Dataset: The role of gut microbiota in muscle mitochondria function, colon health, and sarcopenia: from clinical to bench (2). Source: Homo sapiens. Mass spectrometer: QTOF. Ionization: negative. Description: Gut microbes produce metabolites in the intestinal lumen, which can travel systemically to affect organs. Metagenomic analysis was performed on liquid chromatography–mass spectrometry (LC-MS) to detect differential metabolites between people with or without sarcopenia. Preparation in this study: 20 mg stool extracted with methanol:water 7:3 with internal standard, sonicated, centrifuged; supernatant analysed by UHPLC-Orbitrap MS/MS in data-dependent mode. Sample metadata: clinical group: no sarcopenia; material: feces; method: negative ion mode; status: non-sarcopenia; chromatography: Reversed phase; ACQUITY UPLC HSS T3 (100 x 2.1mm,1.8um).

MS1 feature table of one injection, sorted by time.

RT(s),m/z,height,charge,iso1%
218,269.951,6.3e2,-,-
218,363.940,3.6e2,-,-
218,229.145,3.5e2,-,-
218,199.097,5.0e2,-,-
218,514.892,3.1e2,-,-
218,983.990,3.0e2,-,-
219,207.066,6.3e2,-,-
219,107.051,3.7e2,-,-
219,287.925,5.9e2,-,-
219,359.136,4.5e2,-,-
219,405.962,4.0e2,-,-
219,403.965,3.2e2,-,-
220,136.077,6.0e2,-,-
220,265.105,5.6e2,-,-
220,315.086,4.3e2,-,-
220,201.025,3.4e2,-,-
220,386.155,3.4e2,-,-
220,357.122,6.2e2,-,-
220,367.175,4.8e2,-,-
220,259.145,4.2e2,-,-
220,171.066,3.1e2,-,-
221,384.141,3.8e2,-,-
221,1036.992,3.1e2,-,-
222,181.087,9.4e2,-,-
222,177.019,4.9e2,-,-
222,387.970,4.5e2,-,-
222,263.090,5.6e2,-,-
222,365.972,5.1e2,-,-
222,184.098,5.0e2,-,-
222,184.883,3.1e2,-,-
223,189.858,4.1e2,-,-
223,393.892,3.7e2,-,-
223,203.886,3.6e2,-,-
223,572.288,4.6e2,-,-
224,159.066,8.7e2,-,-
224,501.269,7.4e2,-,-
224,119.947,4.4e2,-,-
224,99.082,6.6e2,-,-
225,261.134,4.7e2,-,-
225,255.233,2.7e2,-,-
226,333.922,6.1e2,-,-
226,206.082,5.3e2,-,-
226,297.946,5.3e2,-,-
226,129.056,3.1e2,-,-
226,195.064,7.2e2,-,-
226,299.943,4.2e2,-,-
226,335.920,4.2e2,-,-
227,198.907,4.8e2,-,-
227,315.086,4.5e2,-,-
228,313.071,5.4e2,-,-
228,269.082,4.5e2,-,-
228,983.990,3.5e2,-,-
228,197.903,5.7e2,-,-
228,393.893,3.2e2,-,-
228,258.819,2.6e2,-,-
229,225.113,8.9e2,-,-
229,217.851,4.1e2,-,-
229,181.838,3.2e2,-,-
229,268.953,2.6e2,-,-
229,166.834,2.4e2,-,-
230,243.898,5.5e2,-,-
230,194.956,3.5e2,-,-
231,219.124,3.4e2,-,-
231,485.274,8.1e2,-,-
231,319.132,4.3e2,-,-
231,254.949,4.0e2,-,-
231,443.996,3.1e2,-,-
232,361.222,6.8e2,-,-
232,256.822,3.7e2,-,-
233,203.129,5.5e2,-,-
233,248.092,5.4e2,-,-
233,301.071,9.9e2,-,-
233,232.975,3.0e2,-,-
234,217.108,6.7e2,-,-
234,305.150,5.1e2,-,-
234,268.953,3.3e2,-,-
234,97.960,3.2e2,-,-
235,167.035,8.4e2,-,-
235,343.082,1.0e3,-,-
235,220.846,4.8e2,-,-
235,341.066,4.4e2,-,-
236,325.897,7.6e2,-,-
236,267.124,4.6e2,-,-
236,121.066,9.4e2,-,-
236,327.894,6.3e2,-,-
237,287.054,4.8e2,-,-
237,166.866,4.7e2,-,-
238,215.129,6.7e2,-,-
238,187.007,1.0e3,-,-
239,203.832,5.5e2,-,-
239,214.030,6.2e2,-,-
239,314.060,5.0e2,-,-
239,317.035,4.6e2,-,-
239,361.134,3.5e2,-,-
240,359.137,1.0e3,-,-
240,238.074,9.3e2,-,-
240,241.049,7.7e2,-,-
240,261.161,7.1e2,-,-
240,386.156,5.9e2,-,-
240,136.077,5.0e2,-,-
240,276.021,4.7e2,-,-
240,245.895,3.7e2,-,-
240,291.989,3.4e2,-,-
240,305.151,8.3e2,-,-
240,298.947,5.2e2,-,-
240,376.923,3.9e2,-,-
240,300.944,3.9e2,-,-
240,113.989,2.9e2,-,-
241,236.092,8.3e2,-,-
241,203.129,6.1e2,-,-
241,365.079,7.5e2,-,-
242,137.025,5.3e2,-,-
242,193.050,4.0e2,-,-
242,367.076,3.3e2,-,-
242,485.275,8.3e2,-,-
242,387.238,5.6e2,-,-
242,93.035,4.5e2,-,-
242,241.108,3.8e2,-,-
244,234.041,6.3e2,-,-
244,328.042,6.2e2,-,-
244,262.025,6.1e2,-,-
244,286.070,4.7e2,-,-
244,267.065,4.4e2,-,-
244,131.038,3.8e2,-,-
244,380.901,3.5e2,-,-
244,382.899,3.4e2,-,-
244,394.104,3.0e2,-,-
244,132.046,9.8e2,-,-
244,186.056,9.4e2,-,-
244,190.051,9.4e2,-,-
244,289.044,8.0e2,-,-
244,437.098,7.8e2,-,-
244,407.123,7.8e2,-,-
244,405.108,7.7e2,-,-
244,142.066,7.2e2,-,-
244,256.037,4.8e2,-,-
244,172.040,4.6e2,-,-
244,439.114,4.5e2,-,-
244,176.034,3.8e2,-,-
244,468.103,3.6e2,-,-
244,466.086,3.2e2,-,-
245,191.046,8.7e2,-,-
245,409.139,7.7e2,-,-
245,363.098,7.7e2,-,-
245,218.045,7.3e2,-,-
245,375.098,5.6e2,-,-
245,347.103,4.9e2,-,-
245,160.041,4.7e2,-,-
245,377.113,4.3e2,-,-
245,203.046,3.1e2,-,-
245,362.055,3.1e2,-,-
245,435.083,2.9e2,-,-
245,324.015,6.1e2,-,-
245,346.972,3.5e2,-,-
245,157.054,3.0e2,-,-
246,269.082,5.4e2,-,-
246,245.139,3.8e2,-,-
247,229.144,2.7e2,-,-
247,183.064,7.8e2,-,-
247,259.049,6.4e2,-,-
247,99.082,3.5e2,-,-
248,417.239,5.4e2,-,-
248,187.098,4.0e2,-,-
248,335.160,8.3e2,-,-
248,303.135,4.9e2,-,-
249,259.145,6.8e2,-,-
250,291.126,7.1e2,-,-
250,189.858,3.2e2,-,-
250,289.165,5.3e2,-,-
251,223.841,6.5e2,-,-
251,253.827,2.9e2,-,-
251,173.118,2.9e2,-,-
251,187.861,4.6e2,-,-
251,220.846,4.0e2,-,-
251,165.913,3.4e2,-,-
251,1036.992,3.1e2,-,-
251,609.327,3.0e2,-,-
252,359.207,4.5e2,-,-
252,315.087,5.9e2,-,-
252,231.124,3.3e2,-,-
252,254.949,3.2e2,-,-
252,245.139,3.2e2,-,-
252,269.081,3.0e2,-,-
252,483.259,3.0e2,-,-
253,364.139,7.1e2,-,-
253,463.981,4.5e2,-,-
253,166.866,4.4e2,-,-
253,203.886,3.2e2,-,-
253,363.941,2.7e2,-,-
253,337.120,7.7e2,-,-
253,361.165,5.2e2,-,-
253,329.102,5.1e2,-,-
253,299.128,4.6e2,-,-
253,113.097,3.2e2,-,-
253,181.838,2.7e2,-,-
255,605.222,6.7e2,-,-
255,543.232,6.3e2,-,-
255,574.161,4.6e2,-,-
255,610.139,4.6e2,-,-
255,307.166,9.2e2,-,-
255,570.251,8.9e2,-,-
255,268.155,5.6e2,-,-
255,241.144,4.7e2,-,-
255,220.849,3.4e2,-,-
255,99.082,2.7e2,-,-
256,271.191,6.2e2,-,-
256,271.155,3.8e2,-,-
256,259.049,1.0e3,-,-
256,183.064,7.8e2,-,-
256,119.037,5.0e2,-,-
256,227.129,2.8e2,-,-
257,241.122,7.5e2,-,-
257,289.905,5.9e2,-,-
257,351.100,5.4e2,-,-
257,291.903,4.3e2,-,-
257,229.144,4.2e2,-,-
258,199.097,4.7e2,-,-
258,633.291,3.2e2,-,-
260,164.066,1.0e3,-,-
260,119.947,4.3e2,-,-
260,103.920,3.8e2,-,-
260,120.075,8.9e2,-,-
260,241.107,3.1e2,-,-
260,258.819,3.1e2,-,-
262,194.956,3.7e2,-,-
262,245.895,3.0e2,-,-
263,233.139,4.0e2,-,-
263,303.135,4.0e2,-,-
263,335.161,7.2e2,-,-
263,259.145,4.7e2,-,-
263,173.012,2.9e2,-,-
263,119.037,2.9e2,-,-
264,201.025,3.6e2,-,-
264,417.238,8.6e2,-,-
264,232.984,5.8e2,-,-
264,90.035,4.4e2,-,-
264,341.985,4.3e2,-,-
264,277.970,3.7e2,-,-
265,441.827,9.9e2,-,-
265,311.961,9.8e2,-,-
265,439.832,9.7e2,-,-
265,248.979,8.9e2,-,-
265,323.975,8.9e2,-,-
265,209.079,8.9e2,-,-
265,347.939,7.8e2,-,-
265,349.935,7.0e2,-,-
265,313.958,6.7e2,-,-
265,288.040,5.4e2,-,-
265,273.170,4.7e2,-,-
265,343.212,4.3e2,-,-
265,241.072,4.1e2,-,-
265,194.988,3.3e2,-,-
265,514.893,3.0e2,-,-
265,331.154,5.1e2,-,-
265,115.077,3.6e2,-,-
265,319.978,3.3e2,-,-
266,173.082,9.7e2,-,-
266,581.225,7.1e2,-,-
266,295.154,4.9e2,-,-
266,568.235,3.5e2,-,-
266,387.167,3.5e2,-,-
267,373.152,9.3e2,-,-
267,136.077,6.1e2,-,-
267,268.953,2.3e2,-,-
267,351.191,4.6e2,-,-
267,329.102,4.3e2,-,-
267,375.150,3.4e2,-,-
268,315.086,5.7e2,-,-
268,194.956,4.2e2,-,-
268,317.101,3.8e2,-,-
269,229.108,7.5e2,-,-
269,146.058,6.3e2,-,-
269,381.191,3.9e2,-,-
269,253.826,3.0e2,-,-
269,481.244,9.0e2,-,-
269,609.327,5.9e2,-,-
269,217.851,4.2e2,-,-
269,280.124,4.2e2,-,-
269,103.920,3.2e2,-,-
269,243.124,3.1e2,-,-
270,203.886,3.2e2,-,-
270,312.144,1.0e3,1,30
270,197.118,3.5e2,-,-
271,319.119,4.1e2,-,-
272,530.258,5.1e2,-,-
272,256.822,4.6e2,-,-
272,213.113,3.9e2,-,-
272,173.012,3.7e2,-,-
272,165.913,3.3e2,-,-
272,489.138,6.9e2,-,-
272,168.887,3.2e2,-,-
272,245.895,3.1e2,-,-
272,254.948,2.4e2,-,-
273,198.907,5.6e2,-,-
273,220.846,4.7e2,-,-
273,201.025,3.2e2,-,-
273,283.967,6.6e2,-,-
273,285.964,4.0e2,-,-
274,345.134,7.8e2,-,-
274,160.106,6.4e2,-,-
274,170.885,4.7e2,-,-
274,514.891,3.0e2,-,-
274,293.102,6.8e2,-,-
274,983.990,3.1e2,-,-
275,277.071,6.9e2,-,-
275,349.176,6.5e2,-,-
275,117.929,3.8e2,-,-
276,315.134,6.6e2,-,-
276,445.096,8.6e2,-,-
276,229.144,6.1e2,-,-
276,298.983,4.9e2,-,-
276,279.917,4.4e2,-,-
276,268.989,4.3e2,-,-
277,372.040,9.2e2,-,-
277,277.920,8.2e2,-,-
277,380.145,7.8e2,-,-
277,299.881,5.9e2,-,-
277,271.965,5.3e2,-,-
277,355.897,5.2e2,-,-
277,345.020,5.1e2,-,-
277,195.000,4.7e2,-,-
277,330.980,3.5e2,-,-
278,319.929,3.0e2,-,-
278,367.129,2.2e2,-,-
279,231.066,6.7e2,-,-
279,275.056,5.6e2,-,-
279,621.327,3.9e2,-,-
279,258.819,3.8e2,-,-
279,173.013,2.7e2,-,-
280,211.946,3.1e2,-,-
280,345.226,2.8e2,-,-
280,130.066,7.6e2,-,-
280,267.159,5.5e2,-,-
280,565.231,4.8e2,-,-
280,144.045,4.5e2,-,-
280,189.957,3.0e2,-,-
281,243.899,6.2e2,-,-
281,249.978,4.3e2,-,-
281,184.879,3.1e2,-,-
281,201.888,2.7e2,-,-
282,168.888,3.0e2,-,-
282,379.139,6.8e2,-,-
282,676.293,5.9e2,-,-
282,711.265,3.6e2,-,-
282,649.274,3.3e2,-,-
283,627.293,1.0e3,-,-
283,692.259,4.9e2,-,-
283,613.298,3.6e2,-,-
283,196.061,3.4e2,-,-
283,547.327,7.8e2,1,36
284,652.296,8.5e2,1,63
284,627.337,6.6e2,-,-
284,609.327,4.9e2,-,-
284,713.281,9.2e2,-,-
284,380.146,7.4e2,-,-
284,694.275,7.2e2,1,42
284,651.289,6.9e2,-,-
284,693.259,5.7e2,-,-
284,239.129,5.1e2,-,-
284,625.323,3.8e2,-,-
285,615.314,7.9e2,1,47
285,257.129,5.8e2,-,-
285,729.248,3.6e2,-,-
285,271.154,3.4e2,-,-
285,736.239,3.2e2,-,-
286,465.248,6.6e2,-,-
286,335.960,4.3e2,-,-
286,349.167,4.3e2,-,-
286,528.243,3.8e2,-,-
286,223.097,5.5e2,-,-
286,686.337,3.8e2,-,-
287,179.108,6.4e2,-,-
287,283.263,2.4e2,-,-
287,187.861,4.0e2,-,-
288,317.196,9.6e2,-,-
288,384.175,5.9e2,-,-
288,291.171,5.8e2,-,-
288,307.166,4.5e2,-,-
288,983.990,3.4e2,-,-
289,357.155,7.4e2,-,-
289,417.133,6.3e2,-,-
289,173.013,3.0e2,-,-
289,115.077,5.8e2,-,-
289,336.156,3.1e2,-,-
290,500.239,5.6e2,-,-
291,621.327,4.1e2,-,-
291,160.812,3.2e2,-,-
292,78.959,4.0e2,-,-
292,486.223,3.5e2,-,-
292,268.953,3.1e2,-,-
292,349.084,6.9e2,-,-
293,113.097,7.7e2,-,-
293,351.080,3.1e2,-,-
293,303.123,5.8e2,-,-
293,413.100,4.6e2,-,-
293,281.103,4.6e2,-,-
293,479.227,4.3e2,-,-
293,158.847,3.8e2,-,-
293,343.212,2.5e2,-,-
294,470.228,6.2e2,-,-
